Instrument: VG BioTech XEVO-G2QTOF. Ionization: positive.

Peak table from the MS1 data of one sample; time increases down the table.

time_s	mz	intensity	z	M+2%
571	256.916	3.9e2	-	-
572	99.514	3.9e2	-	-
572	142.991	4.1e2	-	-
572	182.958	3.8e2	-	-
572	284.909	7.6e2	-	-
572	102.129	6.3e2	-	-
572	141.982	6.5e2	-	-
572	99.512	3.6e2	-	-
573	89.505	5.1e2	-	-
573	141.962	3.5e2	-	-
573	130.967	3.9e2	-	-
574	284.912	6.1e2	-	-
574	182.964	6.9e2	-	-
574	89.506	4.3e2	-	-
574	99.514	3.6e2	-	-
574	243.884	4.0e2	-	-
574	223.990	6.4e2	-	-
574	284.908	6.1e2	-	-
574	282.910	3.6e2	-	-
575	182.988	4.8e2	-	-
575	160.983	4.4e2	-	-
575	116.072	4.0e2	-	-
576	521.342	8.2e2	-	-
576	575.509	3.6e2	-	-
576	195.996	3.6e2	-	-
576	186.958	6.7e2	-	-
576	91.504	8.1e2	-	-
576	284.914	6.5e2	-	-
576	102.129	5.6e2	-	-
576	149.989	3.4e2	-	-
577	126.973	3.5e2	-	-
577	141.959	3.8e2	-	-
577	521.347	7.1e2	-	-
577	131.534	4.7e2	-	-
578	112.518	6.9e2	-	-
578	171.150	3.5e2	-	-
578	89.507	5.5e2	-	-
578	186.957	7.3e2	-	-
579	178.991	4.0e2	-	-
579	114.017	3.5e2	-	-
579	182.963	5.7e2	-	-
579	223.990	5.9e2	-	-
579	141.958	3.8e2	-	-
579	182.986	5.6e2	-	-
579	521.343	4.1e2	-	-
580	89.503	3.7e2	-	-
580	141.984	7.8e2	-	-
580	116.072	4.3e2	-	-
580	91.499	3.5e2	-	-
580	165.985	3.4e2	-	-
580	256.917	3.9e2	-	-
581	141.957	3.9e2	-	-
581	160.985	3.5e2	-	-
581	243.886	4.3e2	-	-
582	195.996	4.6e2	-	-
582	110.522	3.8e2	-	-
582	144.984	3.4e2	-	-
582	186.956	5.8e2	-	-
582	267.173	5.7e2	-	-
583	195.995	4.7e2	-	-
583	91.499	4.3e2	-	-
583	89.508	5.8e2	-	-
583	143.963	3.6e2	-	-
583	154.990	4.4e2	-	-
584	141.960	4.3e2	-	-
584	286.911	3.9e2	-	-
584	243.890	3.6e2	-	-
584	575.502	3.4e2	-	-
584	182.962	5.7e2	-	-
585	116.072	5.7e2	-	-
585	137.966	3.8e2	-	-
585	109.524	5.0e2	-	-
585	142.992	3.7e2	-	-
585	182.965	4.7e2	-	-
585	286.906	3.5e2	-	-
586	169.978	3.4e2	-	-
586	143.959	4.6e2	-	-
586	171.151	3.5e2	-	-
586	204.139	8.1e2	-	-
586	178.994	3.7e2	-	-
586	165.985	3.6e2	-	-
587	182.987	4.4e2	-	-
587	154.967	3.6e2	-	-
587	241.887	3.8e2	-	-
587	91.505	7.8e2	-	-
588	160.983	3.9e2	-	-
588	575.505	4.6e2	-	-
588	235.170	4.1e2	-	-
588	204.136	3.7e2	-	-
588	99.511	3.5e2	-	-
588	102.130	3.8e2	-	-
589	89.507	7.2e2	-	-
589	161.981	3.5e2	-	-
589	256.919	4.3e2	-	-
590	99.513	4.7e2	-	-
590	182.986	4.2e2	-	-
590	102.129	4.4e2	-	-
590	91.499	3.8e2	-	-
591	110.522	3.5e2	-	-
591	143.961	6.7e2	-	-
591	195.995	3.6e2	-	-
591	286.907	4.0e2	-	-
592	182.963	6.5e2	-	-
592	141.959	3.6e2	-	-
592	325.238	5.6e2	-	-
594	114.016	4.2e2	-	-
594	116.072	3.7e2	-	-
594	186.956	6.5e2	-	-
594	284.909	5.6e2	-	-
594	575.501	3.6e2	-	-
594	256.915	3.4e2	-	-
595	102.129	5.8e2	-	-
595	91.501	6.8e2	-	-
595	142.990	3.5e2	-	-
595	165.985	3.6e2	-	-
595	178.991	3.6e2	-	-
595	142.992	3.4e2	-	-
596	160.985	3.8e2	-	-
596	575.503	3.7e2	-	-
597	137.965	3.7e2	-	-
597	116.070	3.6e2	-	-
597	142.988	3.6e2	-	-
597	141.960	5.0e2	-	-
597	112.515	3.4e2	-	-
597	256.915	3.5e2	-	-
597	282.916	3.5e2	-	-
598	256.919	4.8e2	-	-
598	109.523	3.6e2	-	-
598	99.513	4.0e2	-	-
598	100.510	3.4e2	-	-
598	143.960	4.5e2	-	-
599	256.916	5.3e2	-	-
599	114.017	3.6e2	-	-
599	241.888	3.4e2	-	-
599	143.960	5.6e2	-	-
599	90.501	7.1e2	-	-
600	182.960	3.8e2	-	-
600	154.967	3.5e2	-	-
601	99.514	5.4e2	-	-
601	186.955	3.7e2	-	-
601	178.992	3.4e2	-	-
601	171.150	4.2e2	-	-
601	195.994	4.4e2	-	-
601	182.985	4.2e2	1	-
601	109.523	3.6e2	-	-
601	142.991	4.8e2	-	-
602	116.072	4.8e2	-	-
602	186.958	5.3e2	-	-
602	286.909	4.0e2	-	-
602	115.964	3.6e2	-	-
602	143.959	5.0e2	-	-
602	91.500	6.6e2	-	-
602	114.018	5.2e2	-	-
602	141.959	4.0e2	-	-
603	243.885	4.5e2	-	-
603	575.499	4.6e2	-	-
603	99.513	4.4e2	-	-
603	195.995	3.8e2	-	-
603	156.992	4.7e2	-	-
603	575.510	3.5e2	-	-
603	126.973	5.0e2	-	-
604	178.991	3.7e2	-	-
604	91.501	7.0e2	-	-
604	144.984	3.8e2	-	-
604	282.909	3.7e2	-	-
604	455.290	3.8e2	-	-
604	143.960	5.1e2	-	-
604	286.907	4.3e2	-	-
605	143.958	4.5e2	-	-
605	89.507	5.6e2	-	-
605	174.956	4.4e2	-	-
605	436.284	4.0e2	-	-
605	182.986	4.4e2	-	-
605	171.151	4.2e2	-	-
606	185.989	3.4e2	-	-
606	575.509	4.6e2	-	-
606	137.966	3.7e2	-	-
606	182.963	7.8e2	-	-
606	140.992	5.1e2	-	-
606	115.964	3.9e2	-	-
606	241.888	3.6e2	-	-
606	195.994	5.0e2	-	-
607	186.958	5.8e2	-	-
607	195.995	5.9e2	-	-
607	116.071	5.3e2	-	-
607	498.346	5.6e2	1	-
607	91.008	4.3e2	-	-
608	284.910	8.0e2	-	-
608	298.144	4.8e2	2	-
608	149.989	3.8e2	-	-
608	91.011	4.0e2	-	-
609	91.500	3.4e2	-	-
609	575.502	4.0e2	-	-
610	90.501	8.0e2	-	-
610	195.997	4.2e2	-	-
610	171.151	4.4e2	-	-
610	286.908	5.4e2	-	-
610	195.994	5.4e2	-	-
610	399.251	4.9e2	1	-
610	99.511	4.7e2	-	-
610	141.959	4.5e2	-	-
610	154.968	3.3e2	-	-
611	575.508	4.1e2	-	-
611	141.963	3.6e2	-	-
611	256.916	4.7e2	-	-
611	149.990	3.6e2	-	-
611	160.984	4.4e2	-	-
611	89.507	6.4e2	-	-
611	186.958	5.2e2	-	-
611	282.913	3.6e2	-	-
612	102.130	3.9e2	-	-
612	142.992	3.7e2	-	-
612	90.500	6.2e2	-	-
612	99.513	5.5e2	-	-
612	182.987	4.0e2	-	-
612	178.991	3.7e2	-	-
612	115.966	3.4e2	-	-
613	114.017	4.0e2	-	-
613	102.128	7.1e2	-	-
613	302.070	4.5e2	-	-
613	297.148	3.4e2	-	-
613	575.499	4.3e2	1	-
613	243.884	3.7e2	-	-
613	182.984	4.4e2	-	-
613	203.129	4.6e2	-	-
613	265.200	3.7e2	-	-
614	156.992	5.9e2	-	-
614	282.178	5.5e2	-	-
614	244.013	4.0e2	-	-
614	282.176	4.9e2	-	-
614	131.535	6.4e2	-	-
614	256.916	4.2e2	-	-
614	160.985	3.7e2	-	-
614	99.514	5.8e2	-	-
615	575.508	4.5e2	-	-
615	160.983	3.5e2	-	-
615	158.987	3.4e2	-	-
615	243.887	3.7e2	-	-
615	243.883	3.7e2	-	-
615	241.885	3.4e2	-	-
615	144.983	3.7e2	-	-
615	178.993	4.4e2	-	-
616	286.908	4.0e2	-	-
616	156.990	5.2e2	-	-
616	575.506	4.6e2	-	-
617	126.972	3.6e2	-	-
617	178.990	3.7e2	-	-
617	154.967	3.4e2	-	-
617	182.986	5.9e2	-	-
617	201.976	3.6e2	-	-
617	132.532	3.9e2	-	-
618	224.991	3.3e2	-	-
618	109.523	3.8e2	-	-
618	186.959	4.1e2	-	-
618	141.959	4.1e2	-	-
618	115.965	3.5e2	-	-
618	132.532	4.1e2	-	-
618	243.887	3.6e2	-	-
618	160.983	4.3e2	-	-
618	144.985	3.5e2	-	-
619	91.008	3.5e2	-	-
619	182.963	8.0e2	-	-
619	195.994	4.9e2	-	-
619	92.505	3.3e2	-	-
619	243.888	4.4e2	-	-
620	137.964	4.3e2	-	-
620	286.906	3.7e2	-	-
620	171.151	7.1e2	-	-
620	156.991	5.4e2	-	-
620	154.990	3.6e2	-	-
620	126.974	3.4e2	-	-
620	178.989	4.6e2	-	-
621	243.884	4.4e2	-	-
621	575.509	4.5e2	-	-
621	154.967	4.0e2	-	-
621	110.522	3.6e2	-	-
621	575.501	6.4e2	-	-
621	279.159	7.8e2	-	-
621	165.985	3.9e2	-	-
621	89.502	4.3e2	-	-
621	186.957	3.7e2	-	-
622	114.017	4.5e2	-	-
622	143.963	4.0e2	-	-
622	276.053	5.9e2	-	-
622	171.150	3.9e2	-	-
622	278.049	3.8e2	-	-
622	243.881	3.4e2	-	-
622	219.992	3.9e2	-	-
622	141.962	3.8e2	-	-
622	286.908	3.8e2	-	-
622	165.983	4.6e2	-	-
623	182.987	5.4e2	-	-
623	144.985	5.1e2	-	-
623	91.501	7.1e2	-	-
623	100.511	3.6e2	-	-
623	301.143	6.4e2	-	-
625	575.499	5.0e2	-	-
625	178.992	3.9e2	-	-
625	219.992	4.6e2	-	-
625	276.056	6.2e2	-	-
625	158.965	5.4e2	-	-
625	186.957	3.9e2	-	-
625	174.957	3.3e2	-	-
625	224.991	4.0e2	-	-
625	243.887	4.1e2	-	-
625	282.914	3.4e2	-	-
626	195.994	7.7e2	-	-
626	142.991	5.5e2	-	-
626	171.151	4.6e2	-	-
626	285.914	3.9e2	-	-
626	89.507	5.5e2	-	-
626	91.009	3.8e2	-	-
626	165.982	3.4e2	-	-
626	577.519	4.1e2	1	-
626	165.986	4.0e2	-	-
626	279.159	5.2e2	-	-
627	286.907	5.2e2	-	-
627	109.523	4.6e2	-	-
627	182.986	4.3e2	-	-
627	256.916	5.5e2	-	-
627	137.965	3.6e2	-	-
628	90.499	3.6e2	-	-
628	114.016	3.8e2	-	-
628	241.888	3.6e2	-	-
628	158.988	3.5e2	-	-
628	114.019	4.8e2	-	-
629	575.504	4.6e2	-	-
629	185.989	3.9e2	-	-
629	91.497	3.9e2	-	-
629	201.976	3.8e2	-	-
630	143.960	5.1e2	-	-
630	174.957	4.5e2	-	-
630	144.985	3.7e2	-	-
630	243.883	4.1e2	-	-
630	116.071	4.7e2	-	-
630	91.009	4.2e2	-	-
630	171.148	3.9e2	-	-
630	115.965	3.7e2	-	-
630	154.965	3.6e2	-	-
631	90.499	6.6e2	-	-
631	575.495	4.7e2	-	-
631	156.992	5.6e2	-	-
631	89.507	6.1e2	-	-
631	182.983	4.0e2	-	-
631	132.532	3.7e2	-	-
631	131.532	5.6e2	-	-
631	99.511	4.2e2	-	-
631	286.910	5.9e2	-	-
631	141.958	3.6e2	-	-
632	256.920	4.4e2	-	-
632	243.886	4.4e2	-	-
632	241.886	3.4e2	-	-
632	279.094	3.4e2	-	-
632	142.995	3.4e2	-	-
632	178.992	4.9e2	-	-
632	243.883	5.1e2	-	-
633	286.913	4.1e2	-	-
633	131.537	5.4e2	-	-
633	91.009	3.4e2	-	-
634	243.884	4.1e2	-	-
634	102.129	7.9e2	-	-
634	201.978	3.9e2	-	-
634	141.959	3.5e2	-	-
634	154.966	3.6e2	-	-
635	99.513	5.9e2	-	-
635	286.912	6.2e2	-	-
635	144.983	4.8e2	-	-
635	229.141	3.8e2	-	-
635	182.989	3.6e2	-	-
635	575.504	5.1e2	-	-
635	171.148	4.9e2	-	-
636	182.962	8.2e2	-	-
636	109.523	4.2e2	-	-
636	171.151	4.7e2	-	-
636	137.965	3.7e2	-	-
636	174.958	4.0e2	-	-
636	182.986	5.1e2	-	-
637	256.919	6.0e2	-	-
637	114.018	4.6e2	-	-
637	165.984	3.6e2	-	-
637	182.990	3.6e2	-	-
637	160.983	4.4e2	2	-
638	142.992	5.0e2	-	-
638	256.918	4.3e2	-	-
638	91.496	4.0e2	-	-
638	144.985	3.6e2	-	-
638	156.991	5.5e2	-	-
638	224.992	3.9e2	-	-
639	149.990	3.4e2	-	-
639	141.960	4.7e2	-	-
639	256.919	4.0e2	-	-
639	126.974	3.6e2	-	-
639	174.958	4.9e2	-	-
639	182.990	3.4e2	-	-
639	99.513	5.9e2	-	-
639	143.959	6.0e2	-	-
639	256.914	5.2e2	-	-
640	228.230	4.9e2	-	-
640	243.885	4.8e2	-	-
640	160.983	4.7e2	-	-
